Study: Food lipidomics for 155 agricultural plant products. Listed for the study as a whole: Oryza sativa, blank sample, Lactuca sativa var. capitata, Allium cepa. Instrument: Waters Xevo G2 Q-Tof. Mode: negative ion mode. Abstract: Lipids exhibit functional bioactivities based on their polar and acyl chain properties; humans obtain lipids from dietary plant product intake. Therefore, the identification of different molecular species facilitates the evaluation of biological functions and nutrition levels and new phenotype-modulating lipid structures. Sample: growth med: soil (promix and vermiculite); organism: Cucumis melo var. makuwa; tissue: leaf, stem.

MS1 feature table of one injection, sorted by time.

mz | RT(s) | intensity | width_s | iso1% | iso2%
920.562 | 185 | 2.5e2 | 2 | - | -
885.549 | 185 | 2.3e2 | 2 | - | -
945.583 | 185 | 5.5e2 | 2 | - | -
299.204 | 185 | 2.5e2 | 4 | - | -
322.719 | 185 | 2.4e2 | 3 | - | -
691.436 | 185 | 3.8e2 | 6 | - | -
645.418 | 185 | 3.5e2 | 4 | - | -
106.040 | 185 | 2.9e2 | 2 | - | -
221.847 | 185 | 2.8e2 | 4 | - | -
928.577 | 186 | 5.6e2 | 1 | 70 | -
605.410 | 186 | 3.8e2 | 1 | - | -
320.721 | 186 | 2.8e2 | 6 | - | -
947.595 | 186 | 7.2e2 | 2 | - | -
825.548 | 186 | 4.3e2 | 2 | - | -
825.460 | 186 | 2.5e2 | 2 | - | -
219.847 | 186 | 4.6e2 | 3 | - | -
670.450 | 186 | 3.4e2 | 5 | - | -
221.841 | 186 | 2.6e2 | 3 | - | -
975.597 | 187 | 3.1e2 | 3 | - | -
136.050 | 187 | 3.0e2 | 1 | - | -
159.976 | 187 | 2.8e2 | 2 | - | -
840.514 | 187 | 2.4e2 | 2 | - | -
884.565 | 187 | 5.5e2 | 6 | - | -
912.588 | 187 | 3.5e2 | 6 | - | -
958.474 | 187 | 3.5e2 | 1 | - | -
693.460 | 187 | 2.9e2 | 6 | - | -
123.056 | 187 | 2.1e2 | 5 | - | -
633.435 | 188 | 5.2e2 | 7 | - | -
670.468 | 188 | 3.5e2 | 5 | - | -
825.567 | 188 | 3.0e2 | 3 | - | -
672.479 | 188 | 2.2e2 | 8 | - | -
736.268 | 188 | 3.0e2 | 4 | - | -
910.575 | 189 | 6.1e2 | 5 | - | -
837.535 | 189 | 4.6e2 | 3 | - | -
800.545 | 189 | 3.9e2 | 4 | - | -
832.526 | 189 | 3.8e2 | 6 | - | -
835.400 | 189 | 5.1e2 | 3 | - | -
912.602 | 189 | 4.6e2 | 5 | - | -
911.583 | 190 | 5.8e2 | 5 | - | -
825.488 | 190 | 4.7e2 | 5 | - | -
852.518 | 190 | 4.1e2 | 5 | - | -
811.462 | 190 | 3.9e2 | 3 | - | -
144.882 | 191 | 3.3e2 | 6 | - | -
816.536 | 191 | 5.0e2 | 4 | 36 | -
906.609 | 192 | 4.1e2 | 7 | 55 | -
938.411 | 193 | 5.3e2 | 4 | - | -
923.603 | 193 | 3.3e2 | 11 | - | -
884.575 | 195 | 2.9e2 | 6 | - | -
485.283 | 195 | 2.5e2 | 5 | - | -
980.394 | 195 | 2.3e2 | 6 | - | -
137.011 | 195 | 2.4e2 | 4 | - | -
860.608 | 196 | 4.7e2 | 6 | - | -
944.533 | 197 | 6.4e2 | 5 | - | -
610.404 | 197 | 6.1e2 | 3 | - | -
1067.535 | 197 | 2.5e2 | 3 | - | -
803.471 | 198 | 5.9e2 | 4 | 67 | -
693.452 | 198 | 3.1e2 | 10 | 68 | -
199.809 | 198 | 2.6e2 | 5 | - | -
299.206 | 198 | 2.6e2 | 7 | - | -
928.591 | 198 | 2.0e2 | 11 | - | -
219.847 | 200 | 4.3e2 | 3 | - | -
672.466 | 200 | 3.4e2 | 5 | - | -
195.809 | 200 | 3.2e2 | 6 | - | -
692.438 | 200 | 3.2e2 | 8 | - | -
101.937 | 200 | 2.1e2 | 10 | - | -
180.840 | 201 | 6.3e2 | 17 | - | -
795.487 | 201 | 3.4e2 | 5 | - | -
150.068 | 201 | 2.9e2 | 7 | - | -
634.442 | 201 | 7.5e2 | 3 | - | -
860.588 | 201 | 2.2e2 | 3 | - | -
1133.607 | 202 | 7.1e2 | 5 | 52 | -
660.449 | 202 | 3.8e2 | 4 | - | -
738.272 | 202 | 2.2e2 | 5 | - | -
134.039 | 202 | 2.1e2 | 6 | - | -
106.043 | 202 | 2.1e2 | 5 | - | -
1081.543 | 203 | 2.0e2 | 5 | - | -
913.613 | 203 | 2.0e2 | 5 | - | -
980.567 | 204 | 4.0e2 | 6 | - | -
970.564 | 204 | 3.4e2 | 7 | - | -
691.442 | 204 | 3.2e2 | 5 | - | -
922.577 | 204 | 3.1e2 | 5 | - | -
144.887 | 204 | 2.1e2 | 6 | - | -
921.563 | 205 | 6.2e2 | 5 | - | -
197.808 | 207 | 7.7e2 | 3 | - | -
670.458 | 207 | 5.1e2 | 3 | - | -
834.564 | 207 | 3.8e2 | 3 | - | -
195.809 | 207 | 5.3e2 | 2 | - | -
766.478 | 207 | 4.1e2 | 5 | - | -
636.455 | 207 | 2.7e2 | 7 | - | -
852.578 | 207 | 5.5e2 | 3 | 53 | -
101.935 | 207 | 2.2e2 | 2 | - | -
142.883 | 207 | 2.1e2 | 3 | - | -
805.491 | 208 | 7.7e2 | 5 | - | -
672.465 | 208 | 3.9e2 | 2 | - | -
722.497 | 208 | 2.8e2 | 1 | - | -
858.484 | 208 | 2.2e2 | 2 | - | -
979.559 | 208 | 5.7e2 | 9 | - | -
830.498 | 208 | 4.3e2 | 1 | - | -
905.589 | 208 | 3.8e2 | 3 | - | -
713.503 | 208 | 3.2e2 | 2 | - | -
